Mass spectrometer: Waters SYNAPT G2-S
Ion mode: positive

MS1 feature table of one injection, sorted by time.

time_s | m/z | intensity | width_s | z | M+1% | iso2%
828 | 311.838 | 3.6e2 | 28 | - | - | -
828 | 234.945 | 3.0e2 | 39 | - | - | -
828 | 128.951 | 2.8e2 | 16 | - | - | -
828 | 187.406 | 2.6e2 | 20 | - | - | -
828 | 334.822 | 2.4e2 | 51 | - | - | -
828 | 358.842 | 1.7e2 | 35 | - | - | -
833 | 208.944 | 3.1e3 | 60 | - | - | -
833 | 209.940 | 1.7e3 | 44 | - | - | -
833 | 193.917 | 1.4e3 | 55 | - | - | -
833 | 411.757 | 1.1e3 | 31 | 1 | 25 | -
833 | 234.862 | 1.1e3 | 39 | - | - | -
833 | 197.910 | 1.0e3 | 47 | - | - | -
833 | 191.933 | 9.8e2 | 31 | - | - | -
833 | 367.827 | 6.8e2 | 35 | - | - | -
833 | 385.838 | 6.7e2 | 15 | - | - | -
833 | 150.915 | 6.5e2 | 60 | - | - | -
833 | 188.938 | 6.4e2 | 36 | - | - | -
833 | 210.939 | 5.3e2 | 39 | - | - | -
833 | 186.957 | 4.6e2 | 52 | - | - | -
833 | 124.977 | 4.3e2 | 32 | - | - | -
833 | 174.878 | 3.8e2 | 23 | - | - | -
833 | 233.879 | 3.5e2 | 28 | - | - | -
833 | 238.936 | 3.5e2 | 55 | - | - | -
833 | 335.857 | 3.5e2 | 55 | - | - | -
833 | 348.888 | 3.3e2 | 28 | - | - | -
833 | 220.927 | 3.3e2 | 44 | - | - | -
833 | 205.417 | 3.2e2 | 31 | - | - | -
833 | 425.783 | 2.9e2 | 28 | - | - | -
833 | 228.895 | 2.7e2 | 35 | - | - | -
833 | 206.948 | 2.7e2 | 63 | - | - | -
833 | 138.959 | 2.5e2 | 36 | - | - | -
833 | 233.916 | 2.4e2 | 28 | - | - | -
833 | 157.962 | 2.4e2 | 47 | - | - | -
833 | 174.939 | 2.3e2 | 52 | - | - | -
833 | 228.882 | 1.7e2 | 55 | - | - | -
833 | 107.951 | 1.5e2 | 24 | - | - | -
836 | 196.913 | 1.7e3 | 60 | - | - | -
836 | 453.788 | 6.4e2 | 23 | - | - | -
836 | 269.908 | 6.2e2 | 24 | - | - | -
836 | 127.973 | 5.0e2 | 28 | - | - | -
836 | 322.890 | 4.9e2 | 24 | - | - | -
836 | 408.855 | 3.4e2 | 36 | - | - | -
836 | 162.937 | 2.8e2 | 36 | - | - | -
836 | 259.891 | 2.6e2 | 28 | - | - | -
836 | 122.970 | 2.5e2 | 24 | - | - | -
836 | 291.866 | 2.5e2 | 40 | - | - | -
836 | 312.844 | 2.2e2 | 44 | - | - | -
841 | 191.941 | 2.7e3 | 44 | - | - | -
841 | 219.931 | 9.0e2 | 47 | - | - | -
841 | 100.933 | 7.8e2 | 41 | - | - | -
841 | 250.957 | 5.8e2 | 44 | - | - | -
841 | 409.763 | 3.3e2 | 28 | - | - | -
841 | 263.902 | 3.2e2 | 32 | - | - | -
841 | 155.963 | 2.8e2 | 39 | - | - | -
841 | 135.946 | 2.8e2 | 52 | - | - | -
841 | 193.949 | 2.2e2 | 20 | - | - | -
841 | 263.869 | 2.0e2 | 36 | - | - | -
841 | 291.861 | 1.8e2 | 20 | - | - | -
841 | 326.870 | 1.6e2 | 31 | - | - | -
841 | 129.983 | 1.3e2 | 28 | - | - | -
845 | 385.844 | 4.1e2 | 32 | - | - | -
845 | 183.924 | 2.7e2 | 36 | - | - | -
845 | 145.966 | 2.5e2 | 47 | - | - | -
845 | 305.867 | 2.0e2 | 28 | - | - | -
845 | 180.920 | 1.6e2 | 28 | - | - | -
845 | 221.162 | 1.6e2 | 55 | - | - | -
849 | 127.977 | 2.6e2 | 28 | - | - | -
849 | 217.894 | 2.4e2 | 36 | - | - | -
849 | 359.835 | 2.2e2 | 39 | - | - | -
849 | 294.831 | 1.4e2 | 24 | - | - | -
853 | 389.818 | 4.0e2 | 31 | - | - | -
853 | 287.923 | 2.8e2 | 32 | - | - | -
853 | 297.872 | 2.3e2 | 28 | - | - | -
856 | 429.235 | 1.6e2 | 36 | - | - | -
856 | 267.371 | 1.6e2 | 44 | - | - | -
856 | 177.949 | 1.3e2 | 32 | - | - | -
856 | 226.160 | 1.3e2 | 15 | - | - | -
861 | 227.939 | 3.0e2 | 39 | - | - | -
861 | 153.067 | 2.1e2 | 43 | - | - | -
864 | 221.912 | 3.4e2 | 55 | - | - | -
864 | 411.752 | 3.2e2 | 32 | - | - | -
864 | 167.056 | 1.4e2 | 28 | - | - | -
869 | 229.139 | 3.2e2 | 34 | - | - | -
869 | 277.889 | 2.1e2 | 36 | - | - | -
869 | 271.911 | 1.7e2 | 40 | - | - | -
869 | 130.944 | 1.4e2 | 16 | - | - | -
872 | 185.893 | 1.5e2 | 23 | - | - | -
880 | 296.906 | 6.5e2 | 39 | - | - | -
880 | 115.940 | 1.0e2 | 19 | - | - | -
